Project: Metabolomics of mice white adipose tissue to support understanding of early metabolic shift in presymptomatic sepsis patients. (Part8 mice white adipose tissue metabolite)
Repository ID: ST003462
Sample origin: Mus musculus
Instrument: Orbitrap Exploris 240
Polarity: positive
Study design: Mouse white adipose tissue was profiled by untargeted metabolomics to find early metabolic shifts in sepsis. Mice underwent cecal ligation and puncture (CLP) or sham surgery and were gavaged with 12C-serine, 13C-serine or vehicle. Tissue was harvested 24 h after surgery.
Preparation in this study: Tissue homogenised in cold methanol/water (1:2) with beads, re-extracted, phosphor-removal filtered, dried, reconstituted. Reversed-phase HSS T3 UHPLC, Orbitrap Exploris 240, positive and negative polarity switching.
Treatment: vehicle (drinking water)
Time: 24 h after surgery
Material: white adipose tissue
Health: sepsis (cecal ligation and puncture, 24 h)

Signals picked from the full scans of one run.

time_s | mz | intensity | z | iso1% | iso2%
2 | 132.958 | 9.5e5 | - | - | -
8 | 132.958 | 2.1e6 | 1 | 2 | -
8 | 150.969 | 1.1e6 | 1 | 2 | -
27 | 117.959 | 1.4e6 | - | - | -
55 | 117.959 | 1.6e6 | - | - | -
55 | 203.223 | 1.4e7 | 1 | 11 | -
55 | 129.139 | 1.6e6 | 1 | 6 | -
58 | 146.165 | 1.1e7 | 1 | 7 | -
60 | 72.081 | 1.4e6 | - | - | -
62 | 72.081 | 8.5e6 | 1 | 4 | -
62 | 89.107 | 1.3e6 | - | - | -
65 | 242.925 | 3.2e6 | - | - | -
65 | 122.925 | 2.8e6 | - | - | -
65 | 90.977 | 2.8e6 | - | - | -
65 | 226.951 | 2.7e6 | - | - | -
65 | 180.904 | 1.7e6 | - | - | -
65 | 158.964 | 1.6e6 | - | - | -
65 | 258.899 | 1.6e6 | - | - | -
65 | 164.930 | 1.6e6 | - | - | -
65 | 298.187 | 1.5e6 | 1 | 14 | -
66 | 335.074 | 3.0e6 | 1 | 9 | 3
66 | 357.056 | 1.3e6 | 1 | 10 | -
67 | 203.053 | 2.6e7 | - | - | -
67 | 219.026 | 8.4e6 | - | - | -
67 | 198.097 | 4.8e6 | 1 | 7 | -
67 | 76.039 | 1.3e6 | - | - | -
68 | 156.077 | 1.6e7 | 1 | 7 | -
68 | 170.092 | 4.9e6 | 1 | 7 | -
68 | 189.160 | 3.6e6 | 1 | 9 | -
68 | 412.113 | 3.0e6 | 1 | 10 | -
68 | 148.004 | 1.6e6 | - | - | -
69 | 126.022 | 1.8e7 | 1 | 2 | 5
69 | 126.103 | 3.5e6 | 1 | 5 | -
69 | 206.055 | 1.3e6 | 1 | 7 | -
69 | 184.073 | 1.1e8 | 1 | 5 | 1
69 | 113.000 | 2.0e6 | - | - | -
70 | 110.027 | 6.3e6 | 1 | 2 | 5
70 | 272.089 | 6.2e6 | 1 | 9 | -
70 | 92.016 | 1.1e6 | - | - | -
70 | 290.100 | 1.0e6 | - | - | -
71 | 147.076 | 1.7e7 | 1 | 6 | -
71 | 130.050 | 1.1e7 | 1 | 5 | -
71 | 84.044 | 1.3e6 | - | - | -
72 | 120.102 | 1.2e7 | 1 | 6 | -
72 | 175.119 | 4.9e6 | 1 | 7 | -
72 | 117.959 | 1.4e6 | - | - | -
73 | 258.110 | 5.1e8 | 1 | 9 | 1
73 | 515.213 | 1.8e7 | 1 | 17 | -
73 | 280.092 | 7.2e6 | 1 | 10 | -
73 | 296.066 | 3.1e6 | 1 | 11 | 7
73 | 192.123 | 2.2e6 | 1 | 7 | -
73 | 432.222 | 1.2e6 | - | - | -
73 | 125.001 | 8.6e5 | - | - | -
74 | 284.106 | 1.6e7 | 1 | 9 | -
74 | 148.060 | 4.2e6 | 1 | 7 | -
74 | 283.110 | 4.0e6 | - | - | -
74 | 157.170 | 2.3e6 | - | - | -
74 | 170.092 | 2.0e6 | - | - | -
76 | 104.107 | 4.1e8 | 1 | 0 | -
76 | 105.110 | 2.1e7 | 1 | 2 | -
77 | 221.186 | 1.7e7 | 1 | 11 | -
77 | 207.207 | 1.5e6 | - | - | -
78 | 118.086 | 7.0e7 | 1 | 5 | -
78 | 235.165 | 9.3e5 | - | - | -
79 | 173.042 | 1.7e6 | - | - | -
79 | 241.130 | 1.5e6 | 1 | 11 | -
80 | 198.089 | 8.5e6 | 1 | 5 | -
80 | 204.087 | 3.2e6 | - | - | -
80 | 244.079 | 1.4e6 | 1 | 9 | -
80 | 186.076 | 1.2e6 | - | - | -
81 | 187.037 | 1.8e7 | 1 | 5 | 1
81 | 246.181 | 3.8e6 | 1 | 11 | -
81 | 105.111 | 1.9e6 | - | - | -
81 | 209.019 | 1.8e6 | - | - | -
81 | 613.014 | 1.2e6 | - | - | -
81 | 373.066 | 9.3e5 | - | - | -
82 | 104.071 | 1.0e6 | - | - | -
84 | 171.169 | 4.1e8 | 1 | 8 | 1
84 | 170.163 | 4.8e6 | - | - | -
84 | 202.078 | 2.8e6 | 1 | 9 | -
84 | 332.274 | 1.5e6 | - | - | -
84 | 69.137 | 1.4e6 | - | - | -
84 | 341.331 | 1.4e6 | - | - | -
84 | 172.166 | 1.2e6 | - | - | -
84 | 162.112 | 2.8e8 | 1 | 7 | 1
84 | 103.039 | 8.3e6 | 1 | 4 | -
84 | 102.091 | 1.5e6 | - | - | -
84 | 85.028 | 8.6e5 | - | - | -
86 | 247.042 | 9.8e5 | - | - | -
89 | 116.071 | 2.5e7 | 1 | 5 | -
89 | 70.065 | 4.6e6 | 1 | 4 | -
89 | 204.087 | 3.4e6 | 1 | 9 | 1
89 | 186.076 | 1.8e6 | 1 | 10 | -
89 | 244.079 | 1.3e6 | 1 | 9 | -
89 | 162.076 | 1.3e6 | 1 | 6 | -
89 | 337.160 | 1.2e6 | - | - | -
89 | 222.097 | 1.1e6 | 1 | 11 | -
89 | 137.071 | 3.0e6 | 1 | 7 | -
90 | 138.055 | 1.2e6 | 1 | 8 | -
91 | 176.128 | 9.0e5 | - | - | -
92 | 224.113 | 2.6e6 | 1 | 8 | -
93 | 114.066 | 1.4e7 | 1 | 4 | -
93 | 132.077 | 1.2e8 | 1 | 0 | -
93 | 146.118 | 8.7e6 | 1 | 7 | -
93 | 133.080 | 5.1e6 | 1 | 2 | -
93 | 90.055 | 4.2e6 | 1 | 4 | -
93 | 263.146 | 4.0e6 | - | - | -
93 | 133.074 | 1.2e6 | 1 | 4 | -
95 | 210.061 | 1.8e6 | 1 | 7 | -
97 | 230.096 | 3.0e6 | 1 | 9 | 5
104 | 117.959 | 1.5e6 | - | - | -
105 | 74.096 | 1.4e6 | 1 | 5 | -
106 | 203.150 | 1.8e6 | 1 | 10 | -
106 | 80.049 | 9.6e5 | - | - | -
109 | 80.049 | 4.9e7 | 1 | 6 | -
109 | 118.086 | 3.4e6 | - | - | -
109 | 72.081 | 2.9e6 | 1 | 5 | -
111 | 72.081 | 3.1e6 | 1 | 5 | -
113 | 265.112 | 1.9e6 | 1 | 12 | -
113 | 222.112 | 1.1e6 | 1 | 14 | 6
113 | 198.209 | 8.4e6 | 2 | 27 | -
114 | 224.128 | 8.7e6 | 1 | 13 | 1
115 | 80.049 | 2.7e7 | 1 | 3 | -
116 | 162.076 | 2.4e6 | 1 | 7 | -
118 | 212.113 | 1.5e6 | 1 | 8 | -
118 | 217.068 | 9.6e5 | 1 | 9 | -
121 | 118.086 | 9.1e5 | - | - | -
121 | 130.086 | 8.6e5 | 1 | 8 | -
123 | 117.959 | 1.4e6 | - | - | -
129 | 160.133 | 3.4e7 | 1 | 9 | -
129 | 101.060 | 1.3e6 | 1 | 5 | -
130 | 118.086 | 9.3e5 | - | - | -
141 | 150.058 | 1.2e6 | 1 | 6 | 5
146 | 117.959 | 1.6e6 | 1 | 3 | -
147 | 85.028 | 1.7e6 | 1 | 3 | -
148 | 204.123 | 1.6e8 | 1 | 10 | 1
148 | 145.049 | 2.0e6 | 1 | 8 | -
150 | 118.086 | 9.7e5 | - | - | -
153 | 118.086 | 9.6e5 | - | - | -
158 | 130.050 | 3.1e6 | 1 | 6 | 1
165 | 118.086 | 9.0e5 | - | - | -
173 | 118.086 | 8.9e5 | - | - | -
179 | 118.086 | 9.2e5 | - | - | -
187 | 204.087 | 1.2e6 | 1 | 8 | 1
194 | 118.086 | 9.3e5 | - | - | -
200 | 112.051 | 3.8e6 | 1 | 4 | -
200 | 244.093 | 2.2e6 | 1 | 10 | 1
205 | 118.086 | 9.3e5 | - | - | -
220 | 118.086 | 8.7e5 | - | - | -
228 | 117.959 | 1.7e6 | - | - | -
235 | 118.086 | 8.8e5 | - | - | -
241 | 96.159 | 7.0e6 | 1 | 8 | -
242 | 142.165 | 1.9e7 | 1 | 7 | 1
243 | 141.158 | 2.7e6 | - | - | -
243 | 95.153 | 1.4e6 | 1 | 5 | 2
247 | 118.086 | 1.2e6 | - | - | -
250 | 132.102 | 1.4e6 | 1 | 12 | -
250 | 86.096 | 1.1e6 | 1 | 8 | -
251 | 132.102 | 2.5e6 | 1 | 7 | -
251 | 86.096 | 1.9e6 | 1 | 5 | -
256 | 118.086 | 1.2e6 | - | - | -
257 | 222.112 | 6.3e6 | 1 | 13 | -
257 | 117.959 | 1.6e6 | 1 | 2 | 12
259 | 137.046 | 4.4e7 | 1 | 6 | -
259 | 159.028 | 2.6e6 | 1 | 6 | -
259 | 273.084 | 1.7e6 | 1 | 9 | -
260 | 80.050 | 3.3e6 | 1 | 6 | -
260 | 224.128 | 3.2e7 | 1 | 12 | 1
260 | 248.149 | 1.3e7 | 1 | 12 | 1
262 | 117.959 | 1.3e6 | - | - | -
265 | 262.128 | 9.4e5 | 1 | 12 | -
265 | 112.051 | 3.3e6 | 1 | 4 | -
266 | 182.081 | 2.0e6 | 1 | 10 | -
266 | 165.055 | 9.2e5 | 1 | 8 | -
269 | 158.154 | 2.0e6 | 1 | 10 | -
270 | 118.086 | 1.0e6 | - | - | -
271 | 204.087 | 1.3e6 | - | - | -
272 | 202.180 | 3.5e7 | 1 | 12 | 1
273 | 282.120 | 1.0e6 | 1 | 12 | -
273 | 261.144 | 1.3e6 | - | - | -
274 | 248.149 | 7.3e7 | 1 | 12 | 1
275 | 153.041 | 2.4e6 | 1 | 6 | -
275 | 236.113 | 9.7e5 | - | - | -
278 | 171.149 | 1.8e7 | 1 | 10 | -
278 | 113.035 | 6.7e6 | 1 | 4 | 1
278 | 267.059 | 5.5e6 | 1 | 10 | 1
278 | 245.077 | 2.1e6 | - | - | -
282 | 327.682 | 3.0e6 | 2 | 35 | -
285 | 123.055 | 5.6e7 | 1 | 6 | -
285 | 185.165 | 5.0e6 | 1 | 11 | -
285 | 118.086 | 1.0e6 | - | - | -
286 | 194.118 | 8.5e6 | 1 | 12 | 1
287 | 219.712 | 3.2e6 | 2 | 28 | -
288 | 218.139 | 1.1e7 | 1 | 11 | 1
288 | 118.086 | 1.0e6 | - | - | -
289 | 339.059 | 1.5e6 | 1 | 11 | -
292 | 276.144 | 1.1e6 | 1 | 12 | -
293 | 252.159 | 1.0e6 | 1 | 17 | -
296 | 132.958 | 8.9e5 | - | - | -
297 | 153.066 | 9.9e5 | - | - | -
